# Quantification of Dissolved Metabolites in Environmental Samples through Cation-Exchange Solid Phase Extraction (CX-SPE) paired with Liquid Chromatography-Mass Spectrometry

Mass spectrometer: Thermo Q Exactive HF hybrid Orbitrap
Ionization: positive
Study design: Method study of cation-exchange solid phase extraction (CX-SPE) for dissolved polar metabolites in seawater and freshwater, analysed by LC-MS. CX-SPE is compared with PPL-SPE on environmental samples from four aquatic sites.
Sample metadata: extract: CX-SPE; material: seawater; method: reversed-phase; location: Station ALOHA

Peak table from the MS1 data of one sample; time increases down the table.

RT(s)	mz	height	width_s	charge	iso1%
37	196.017	2.1e5	2	-	-
38	210.058	2.8e5	2	-	-
38	196.048	2.5e5	1	-	-
38	152.995	2.1e5	2	-	-
38	199.181	2.0e5	3	-	-
38	186.185	1.3e5	3	-	-
38	228.232	1.0e5	13	-	-
38	245.079	8.1e4	3	-	-
38	391.284	3.3e5	3	-	-
38	131.534	2.9e5	2	-	-
38	176.972	2.9e5	2	-	-
38	185.115	2.9e5	4	-	-
38	141.983	2.8e5	2	-	-
38	174.957	2.8e5	1	-	-
38	182.033	2.3e5	2	-	-
38	128.019	2.3e5	2	-	-
38	284.870	2.2e5	1	-	-
38	238.999	2.1e5	2	-	-
38	110.009	1.9e5	2	-	-
38	100.510	1.9e5	2	-	-
38	215.983	1.8e5	1	-	-
38	447.347	1.7e5	2	-	-
38	197.973	1.6e5	2	-	-
38	413.266	1.4e5	2	-	-
38	252.004	1.2e5	2	-	-
38	114.972	1.1e5	1	-	-
38	181.988	9.8e4	2	-	-
38	192.062	9.5e4	2	-	-
38	217.991	9.4e4	1	-	-
38	261.904	7.7e4	1	-	-
38	149.953	7.4e4	2	-	-
39	172.956	4.4e5	2	-	-
39	195.088	3.7e5	1	-	-
39	156.984	3.0e5	2	-	-
39	276.904	2.0e5	2	-	-
39	114.103	1.9e5	1	-	-
39	189.959	1.5e5	2	-	-
39	194.118	1.4e5	5	-	-
39	174.953	1.4e5	2	-	-
39	218.984	1.1e5	2	-	-
39	267.918	1.1e5	2	-	-
39	193.131	1.0e5	3	-	-
39	252.066	9.1e4	3	-	-
39	113.108	7.6e4	2	-	-
39	141.955	3.7e5	2	-	-
39	142.948	3.7e5	2	-	-
39	173.916	1.7e5	2	-	-
39	231.875	1.4e5	1	-	-
39	233.872	1.2e5	2	-	-
39	180.894	1.2e5	4	-	-
39	214.943	1.1e5	2	-	-
39	175.913	1.1e5	1	-	-
39	115.958	9.3e4	2	-	-
39	356.844	7.8e4	2	-	-
39	220.939	7.8e4	2	-	-
39	215.988	7.6e4	2	-	-
39	238.977	4.5e5	2	-	-
39	280.838	3.5e5	2	-	-
39	274.868	3.4e5	2	-	-
39	330.830	2.5e5	2	-	-
39	332.827	2.2e5	2	-	-
39	282.835	2.2e5	3	-	-
39	224.876	1.9e5	2	-	-
39	241.971	1.7e5	2	-	-
39	186.965	1.7e5	3	-	-
39	296.935	1.7e5	2	-	-
39	213.976	1.7e5	3	-	-
39	250.804	1.6e5	2	-	-
39	390.786	1.6e5	2	-	-
39	340.794	1.5e5	2	-	-
39	199.913	1.5e5	2	-	-
39	290.919	1.4e5	2	-	-
39	338.797	1.4e5	2	-	-
39	308.763	1.4e5	1	-	-
39	298.886	1.4e5	2	-	-
39	192.845	1.3e5	1	-	-
39	190.848	1.3e5	1	-	-
39	266.944	1.3e5	3	-	-
39	248.807	1.2e5	1	-	-
39	222.889	1.2e5	2	-	-
39	257.872	1.1e5	2	-	-
39	448.745	1.0e5	1	-	-
39	310.760	9.2e4	1	-	-
39	306.766	9.0e4	1	-	-
39	366.721	8.5e4	1	-	-
39	168.954	7.7e4	2	-	-
39	396.755	7.4e4	1	-	-
39	348.878	7.1e4	2	-	-
39	252.801	7.0e4	1	-	-
39	291.831	6.9e4	1	-	-
40	258.818	4.3e5	2	-	-
40	140.904	4.0e5	2	-	-
40	316.777	3.6e5	2	-	-
40	312.782	3.2e5	2	-	-
40	372.738	3.2e5	2	-	-
40	374.735	2.4e5	2	-	-
40	96.922	2.2e5	3	-	-
40	370.741	2.0e5	1	-	-
40	430.697	1.9e5	1	-	-
40	200.859	1.9e5	2	-	-
